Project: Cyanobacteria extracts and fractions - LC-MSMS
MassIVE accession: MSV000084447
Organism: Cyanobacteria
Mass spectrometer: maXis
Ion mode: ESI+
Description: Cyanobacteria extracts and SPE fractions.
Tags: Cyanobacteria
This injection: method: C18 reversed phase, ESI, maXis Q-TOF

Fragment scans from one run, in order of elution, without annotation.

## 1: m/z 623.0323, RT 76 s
BEGIN PEAKS
(623.0314 100)
(540.0038 83)
(477.9853 30)
(558.0152 25)
(475.9908 17)
(393.9625 17)
(455.9828 15)
(415.9659 12)
(541.0065 10)
(413.9714 10)
(331.9439 9)
(351.9510 6)
(289.9305 5)
(353.9477 4)
END PEAKS

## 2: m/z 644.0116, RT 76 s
BEGIN PEAKS
(644.0115 100)
(602.0232 42)
(327.2219 6)
(248.9721 5)
(540.0093 5)
(603.0339 5)
(582.0280 4)
(226.0425 4)
(264.0341 4)
(344.1697 4)
(418.8442 4)
(592.0720 4)
END PEAKS

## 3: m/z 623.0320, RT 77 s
BEGIN PEAKS
(623.0322 100)
(540.0039 84)
(477.9850 28)
(558.0148 25)
(475.9883 18)
(393.9637 18)
(455.9820 15)
(413.9696 11)
(415.9668 11)
(541.0063 9)
(331.9437 9)
(351.9496 7)
(289.9314 5)
(457.9780 4)
END PEAKS

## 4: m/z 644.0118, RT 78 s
BEGIN PEAKS
(644.0121 100)
(602.0264 46)
(603.0214 9)
(622.0229 8)
(582.0112 7)
(393.9672 6)
(540.0078 6)
(455.9874 6)
(619.7473 5)
END PEAKS

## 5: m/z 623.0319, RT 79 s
BEGIN PEAKS
(623.0314 100)
(540.0032 80)
(477.9854 29)
(558.0146 27)
(475.9895 18)
(393.9637 18)
(455.9830 15)
(415.9667 11)
(413.9706 10)
(331.9425 9)
(541.0057 9)
(351.9509 7)
(457.9781 6)
(289.9306 6)
END PEAKS

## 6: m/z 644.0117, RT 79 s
BEGIN PEAKS
(644.0106 100)
(602.0216 17)
(622.0306 8)
(582.0272 8)
(86.0496 6)
(466.8285 5)
(455.9771 4)
END PEAKS

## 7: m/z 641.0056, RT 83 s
BEGIN PEAKS
(602.0254 100)
(327.2151 23)
(325.2027 17)
(622.0282 14)
(640.9996 13)
(532.8704 13)
END PEAKS

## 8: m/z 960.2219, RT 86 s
BEGIN PEAKS
(644.0114 100)
(339.1830 56)
(341.1977 33)
(645.0152 13)
(357.1968 12)
(340.1871 12)
(342.1999 12)
(343.2065 7)
(226.9375 3)
(158.9461 3)
(325.2050 3)
END PEAKS

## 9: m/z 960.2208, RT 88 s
BEGIN PEAKS
(644.0126 100)
(339.1840 40)
(341.1994 37)
(645.0181 12)
(340.1859 9)
(342.1987 6)
(357.1950 5)
(622.0314 4)
END PEAKS

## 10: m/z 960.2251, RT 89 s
BEGIN PEAKS
(644.0126 100)
(339.1833 49)
(341.2010 36)
(340.1883 18)
(645.0100 13)
(342.2047 11)
(357.1937 10)
(622.0208 7)
(343.2184 5)
(623.0494 4)
(358.1889 4)
(824.2493 3)
END PEAKS

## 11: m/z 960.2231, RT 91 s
BEGIN PEAKS
(644.0117 100)
(339.1847 62)
(341.2016 36)
(357.1939 20)
(645.0081 16)
(340.1836 16)
(342.2018 10)
(343.2102 6)
(486.8642 4)
(622.0233 4)
(337.1603 4)
(343.1375 3)
(355.0645 3)
(844.6077 3)
END PEAKS

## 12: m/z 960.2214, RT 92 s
BEGIN PEAKS
(644.0113 100)
(339.1827 58)
(341.1962 41)
(340.1879 26)
(357.1943 19)
(645.0093 14)
(622.0416 6)
(342.2035 6)
(339.2727 4)
(286.8114 3)
(338.1774 3)
(345.2289 3)
(343.2117 3)
END PEAKS

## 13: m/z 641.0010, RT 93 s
BEGIN PEAKS
(602.0189 100)
(434.8648 20)
(641.0024 20)
(622.0286 18)
(339.1853 13)
(603.0261 11)
(307.9814 11)
(582.0230 10)
(325.2034 10)
END PEAKS

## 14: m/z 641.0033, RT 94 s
BEGIN PEAKS
(602.0242 100)
(325.2020 28)
(622.0208 27)
(582.0070 22)
(337.1735 21)
(641.0096 18)
(514.9001 13)
(327.2159 12)
(339.1839 11)
(594.9922 11)
(424.7415 10)
END PEAKS

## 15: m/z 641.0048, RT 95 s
BEGIN PEAKS
(602.0236 100)
(622.0230 24)
(341.1993 21)
(603.0242 18)
(455.9824 17)
(220.9192 16)
(518.0041 14)
(188.9028 14)
(329.1641 14)
(325.2046 14)
(318.9312 13)
(532.8569 13)
(476.8463 13)
(159.0943 12)
END PEAKS

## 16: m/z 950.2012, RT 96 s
BEGIN PEAKS
(329.1611 100)
(644.0091 53)
(330.1666 21)
(645.0142 10)
(622.0379 9)
(327.2201 7)
(158.9422 7)
(327.1845 7)
(325.2032 4)
(443.5131 4)
(415.2116 4)
END PEAKS

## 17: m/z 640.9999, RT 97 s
BEGIN PEAKS
(602.0205 100)
(641.0024 28)
(622.0308 16)
(603.0344 15)
(325.2602 14)
(325.2069 14)
(327.2267 14)
(338.0884 12)
(461.8756 12)
(438.7953 11)
END PEAKS

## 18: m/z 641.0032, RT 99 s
BEGIN PEAKS
(602.0213 100)
(325.2057 18)
(622.0187 16)
(327.2243 14)
(427.2062 14)
(288.9095 12)
(270.9797 9)
(496.3436 9)
END PEAKS

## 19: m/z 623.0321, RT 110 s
BEGIN PEAKS
(623.0324 100)
(540.0045 90)
(477.9847 34)
(558.0150 28)
(475.9897 21)
(393.9641 21)
(455.9826 18)
(415.9663 13)
(413.9699 12)
(331.9437 11)
(541.0055 10)
(351.9506 7)
(289.9311 6)
(457.9797 6)
END PEAKS

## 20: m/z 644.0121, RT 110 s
BEGIN PEAKS
(644.0126 100)
(602.0327 29)
(603.0309 7)
(327.2143 7)
(622.0212 6)
(428.8452 6)
(339.1798 5)
(470.8865 5)
(455.9777 5)
(541.0153 5)
(466.7719 5)
END PEAKS

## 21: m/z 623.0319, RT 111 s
BEGIN PEAKS
(623.0317 100)
(540.0042 89)
(477.9853 34)
(558.0148 26)
(393.9637 20)
(475.9902 19)
(455.9830 17)
(413.9706 13)
(415.9663 12)
(331.9441 11)
(541.0065 10)
(351.9505 8)
(457.9779 6)
(289.9312 6)
END PEAKS

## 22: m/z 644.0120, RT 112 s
BEGIN PEAKS
(644.0104 100)
(602.0200 41)
(325.2035 8)
(603.0248 6)
(327.2130 6)
(562.0209 6)
(248.9697 5)
(468.9128 5)
(622.0386 5)
(539.9935 5)
(370.8618 4)
(188.8946 4)
END PEAKS

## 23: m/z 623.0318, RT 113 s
BEGIN PEAKS
(623.0321 100)
(540.0036 85)
(477.9846 32)
(558.0150 29)
(475.9900 19)
(393.9633 19)
(455.9824 17)
(413.9712 12)
(415.9663 12)
(331.9438 9)
(541.0074 8)
(351.9518 7)
(289.9315 6)
(457.9783 5)
END PEAKS

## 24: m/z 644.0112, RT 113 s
BEGIN PEAKS
(644.0087 100)
(602.0216 25)
(603.0201 13)
(622.0267 7)
(582.0198 7)
(327.2200 6)
(562.0206 6)
(617.9465 5)
END PEAKS

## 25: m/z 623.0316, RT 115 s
BEGIN PEAKS
(623.0325 100)
(540.0045 86)
(477.9851 34)
(558.0154 27)
(393.9631 19)
(455.9831 18)
(475.9896 17)
(413.9702 12)
(415.9660 11)
(331.9436 10)
(541.0054 8)
(351.9528 7)
(289.9314 5)
(457.9772 4)
END PEAKS

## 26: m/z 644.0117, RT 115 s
BEGIN PEAKS
(644.0098 100)
(602.0177 29)
(336.8857 5)
(325.2084 5)
(158.9431 4)
(603.0311 4)
(406.8494 4)
(455.9871 4)
END PEAKS

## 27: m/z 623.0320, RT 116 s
BEGIN PEAKS
(623.0319 100)
(540.0040 87)
(477.9855 32)
(558.0140 27)
(393.9626 19)
(455.9824 18)
(475.9897 17)
(413.9693 12)
(415.9663 11)
(331.9437 10)
(541.0050 9)
(351.9507 7)
(289.9313 6)
(353.9448 4)
END PEAKS

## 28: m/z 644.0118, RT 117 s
BEGIN PEAKS
(644.0114 100)
(602.0203 33)
(622.0323 9)
(518.0051 5)
(603.0306 5)
(456.9787 4)
END PEAKS

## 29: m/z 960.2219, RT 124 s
BEGIN PEAKS
(644.0085 100)
(339.1841 71)
(341.2016 33)
(357.1923 19)
(645.0152 14)
(340.1852 12)
(622.0302 5)
(342.1980 5)
(623.0316 4)
(343.2057 4)
(643.9373 4)
(158.9439 4)
(616.0604 4)
END PEAKS

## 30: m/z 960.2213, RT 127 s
BEGIN PEAKS
(644.0128 100)
(339.1824 62)
(341.1973 35)
(340.1867 11)
(357.1890 9)
(645.0185 8)
(342.1997 8)
(343.2103 3)
END PEAKS

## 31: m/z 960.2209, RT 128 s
BEGIN PEAKS
(644.0095 100)
(339.1834 54)
(341.1997 41)
(340.1848 20)
(645.0146 18)
(342.2067 6)
(357.1967 6)
(622.0427 5)
(358.1920 5)
(486.8632 3)
END PEAKS

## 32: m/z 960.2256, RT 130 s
BEGIN PEAKS
(644.0106 100)
(339.1850 45)
(341.1991 23)
(645.0067 17)
(340.1876 11)
(357.1992 9)
(342.2063 8)
(343.2155 6)
(358.2032 5)
(90.9475 4)
(622.0460 4)
(339.1356 3)
END PEAKS

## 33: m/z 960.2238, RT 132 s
BEGIN PEAKS
(644.0114 100)
(339.1838 77)
(341.1999 43)
(340.1860 23)
(357.1952 18)
(645.0172 15)
(343.2182 6)
(342.1941 6)
(622.0320 5)
(343.1783 5)
(339.1462 4)
(740.7805 3)
END PEAKS

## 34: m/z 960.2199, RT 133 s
BEGIN PEAKS
(644.0103 100)
(339.1837 52)
(341.1976 27)
(357.1961 21)
(340.1837 9)
(645.0150 7)
(343.2145 6)
(342.2057 5)
(358.2009 3)
(343.1807 3)
END PEAKS

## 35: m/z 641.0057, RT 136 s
BEGIN PEAKS
(602.0231 100)
(328.4808 24)
(623.0256 20)
END PEAKS

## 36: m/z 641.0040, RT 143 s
BEGIN PEAKS
(602.0209 100)
(641.0062 20)
(366.8716 15)
(323.1855 14)
END PEAKS

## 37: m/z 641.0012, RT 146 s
BEGIN PEAKS
(602.0216 100)
(640.9953 30)
(325.2049 24)
(327.2262 23)
(603.0200 22)
(582.0118 19)
(339.1800 19)
END PEAKS

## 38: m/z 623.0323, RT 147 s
BEGIN PEAKS
(623.0318 100)
(540.0043 87)
(477.9857 36)
(558.0150 28)
(475.9893 21)
(393.9628 19)
(455.9832 18)
(415.9661 14)
(413.9699 12)
(541.0060 10)
(331.9428 9)
(351.9504 8)
(289.9319 6)
(269.9220 5)
END PEAKS

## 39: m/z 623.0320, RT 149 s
BEGIN PEAKS
(623.0325 100)
(540.0041 87)
(477.9864 32)
(558.0160 28)
(475.9897 20)
(393.9629 19)
(455.9833 18)
(415.9665 13)
(413.9703 11)
(541.0052 9)
(331.9448 9)
(351.9511 8)
(457.9799 5)
(289.9322 5)
END PEAKS

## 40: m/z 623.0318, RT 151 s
BEGIN PEAKS
(623.0317 100)
(540.0037 81)
(477.9856 29)
(558.0155 25)
(475.9890 21)
(393.9633 18)
(455.9825 14)
(413.9705 10)
(415.9660 10)
(541.0070 10)
(331.9435 9)
(351.9493 7)
(289.9304 6)
(457.9792 6)
END PEAKS

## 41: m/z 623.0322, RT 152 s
BEGIN PEAKS
(623.0317 100)
(540.0040 81)
(477.9849 34)
(558.0144 27)
(393.9639 20)
(475.9899 19)
(455.9820 15)
(413.9709 12)
(415.9663 11)
(331.9433 10)
(541.0092 9)
(351.9506 7)
(289.9310 5)
(457.9778 4)
END PEAKS

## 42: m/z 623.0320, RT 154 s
BEGIN PEAKS
(623.0320 100)
(540.0043 86)
(477.9855 34)
(558.0153 27)
(455.9826 18)
(475.9904 18)
(393.9636 17)
(413.9708 12)
(415.9650 11)
(331.9440 11)
(541.0075 10)
(351.9506 7)
(289.9316 6)
(457.9780 5)
END PEAKS

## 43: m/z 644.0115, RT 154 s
BEGIN PEAKS
(644.0066 100)
(602.0178 31)
(384.8470 6)
(639.9609 5)
END PEAKS

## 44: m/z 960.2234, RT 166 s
BEGIN PEAKS
(644.0103 100)
(339.1847 74)
(645.0132 29)
(357.1938 23)
(341.1990 20)
(340.1908 14)
(158.9457 7)
(342.2142 7)
(343.2159 6)
(356.1812 5)
(504.8128 4)
END PEAKS

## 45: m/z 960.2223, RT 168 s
BEGIN PEAKS
(644.0109 100)
(339.1838 96)
(341.2009 40)
(357.1934 30)
(340.1913 22)
(645.0160 16)
(342.2041 15)
(623.0255 8)
(359.2071 7)
(343.2100 5)
(819.6606 5)
(158.9420 5)
END PEAKS

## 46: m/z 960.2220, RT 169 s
BEGIN PEAKS
(644.0117 100)
(339.1813 42)
(341.1999 30)
(645.0090 16)
(357.1948 9)
(340.1913 8)
(342.1980 8)
(622.0258 8)
(339.1470 6)
(680.7953 4)
(307.0976 4)
(343.2062 4)
(819.6590 4)
END PEAKS

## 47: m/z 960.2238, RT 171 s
BEGIN PEAKS
(644.0109 100)
(339.1839 59)
(341.1981 31)
(645.0114 21)
(342.1989 12)
(343.2176 12)
(357.1972 11)
(340.1934 11)
(339.1426 6)
(355.1862 6)
(715.0131 5)
END PEAKS

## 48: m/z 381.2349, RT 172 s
BEGIN PEAKS
(381.2344 100)
(145.0782 75)
(173.0755 58)
(157.0790 56)
(161.0733 53)
(151.0525 47)
(147.0571 40)
(143.0613 39)
(201.1105 38)
(105.0424 38)
(173.1112 34)
(159.0951 32)
(133.0777 29)
(159.0590 28)
END PEAKS

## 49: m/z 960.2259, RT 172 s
BEGIN PEAKS
(644.0103 100)
(339.1834 61)
(341.1971 37)
(645.0117 18)
(357.1929 8)
(340.1901 7)
(342.2028 6)
(343.2146 5)
(622.0389 5)
(849.9315 5)
END PEAKS

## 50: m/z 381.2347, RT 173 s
BEGIN PEAKS
(381.2339 100)
(173.0757 73)
(161.0743 59)
(145.0786 57)
(147.0576 50)
(143.0624 46)
(151.0521 46)
(133.0773 34)
(95.0206 34)
(131.0613 34)
(157.0797 33)
(195.0992 32)
(183.0967 31)
(171.0953 31)
END PEAKS

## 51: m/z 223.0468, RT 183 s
BEGIN PEAKS
(208.9935 100)
(190.9827 69)
(207.0145 57)
(191.9817 21)
(210.9939 16)
(118.0177 12)
(73.0141 11)
(158.9498 10)
(176.9619 10)
(209.9964 10)
(132.9863 9)
(208.0137 8)
(151.0033 8)
(93.0429 7)
END PEAKS

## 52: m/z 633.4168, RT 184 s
BEGIN PEAKS
(409.2661 100)
(123.0917 70)
(207.1214 37)
(221.1374 32)
(410.2670 25)
(189.1081 24)
(147.0948 20)
(165.0696 20)
(84.9994 19)
(107.0584 18)
(408.2588 17)
(633.4083 14)
(313.2113 14)
(287.1877 13)
END PEAKS

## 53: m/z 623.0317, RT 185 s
BEGIN PEAKS
(623.0318 100)
(540.0040 87)
(477.9850 34)
(558.0149 30)
(475.9901 21)
(455.9832 20)
(393.9644 17)
(415.9666 13)
(331.9442 12)
(413.9707 12)
(541.0077 11)
(351.9519 8)
(457.9798 6)
(289.9323 5)
END PEAKS

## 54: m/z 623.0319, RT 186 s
BEGIN PEAKS
(623.0322 100)
(540.0043 90)
(477.9854 35)
(558.0153 28)
(475.9895 20)
(455.9834 18)
(393.9639 18)
(413.9699 13)
(415.9671 12)
(331.9437 12)
(541.0062 9)
(351.9515 8)
(289.9302 7)
(287.9348 4)
END PEAKS

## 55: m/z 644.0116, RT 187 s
BEGIN PEAKS
(644.0131 100)
(602.0233 24)
(251.1274 6)
(232.9146 6)
(293.8853 5)
(140.0862 5)
END PEAKS

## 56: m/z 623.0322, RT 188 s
BEGIN PEAKS
(623.0322 100)
(540.0036 84)
(477.9856 32)
(558.0146 28)
(475.9900 20)
(393.9637 20)
(455.9827 16)
(413.9702 12)
(415.9666 12)
(331.9429 10)
(541.0074 10)
(351.9512 8)
(289.9322 6)
(457.9804 5)
END PEAKS

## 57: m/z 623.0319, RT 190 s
BEGIN PEAKS
(623.0319 100)
(540.0034 85)
(477.9855 32)
(558.0147 28)
(475.9892 19)
(393.9632 19)
(455.9836 17)
(413.9699 14)
(415.9663 12)
(541.0090 9)
(331.9433 9)
(351.9527 6)
(289.9315 6)
(457.9789 5)
END PEAKS

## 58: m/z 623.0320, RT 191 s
BEGIN PEAKS
(623.0319 100)
(540.0040 82)
(477.9847 31)
(558.0140 30)
(393.9628 17)
(455.9820 17)
(475.9888 17)
(413.9702 11)
(415.9662 11)
(331.9424 10)
(541.0061 8)
(351.9504 7)
(289.9328 6)
(457.9799 5)
END PEAKS

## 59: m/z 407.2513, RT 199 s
BEGIN PEAKS
(407.2522 100)
(171.0965 53)
(151.0526 53)
(157.0785 50)
(143.0620 43)
(145.0777 40)
(105.0430 35)
(165.0698 34)
(159.0956 33)
(199.0930 30)
(161.0737 29)
(169.0802 28)
(135.0568 25)
(181.0810 25)
END PEAKS

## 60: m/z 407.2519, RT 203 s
BEGIN PEAKS
(407.2506 100)
(157.0789 71)
(151.0531 69)
(145.0783 64)
(171.0959 62)
(143.0625 54)
(105.0420 53)
(199.0938 52)
(159.0950 45)
(195.0966 40)
(165.0706 39)
(181.0822 36)
(183.0960 34)
(149.0727 31)
END PEAKS
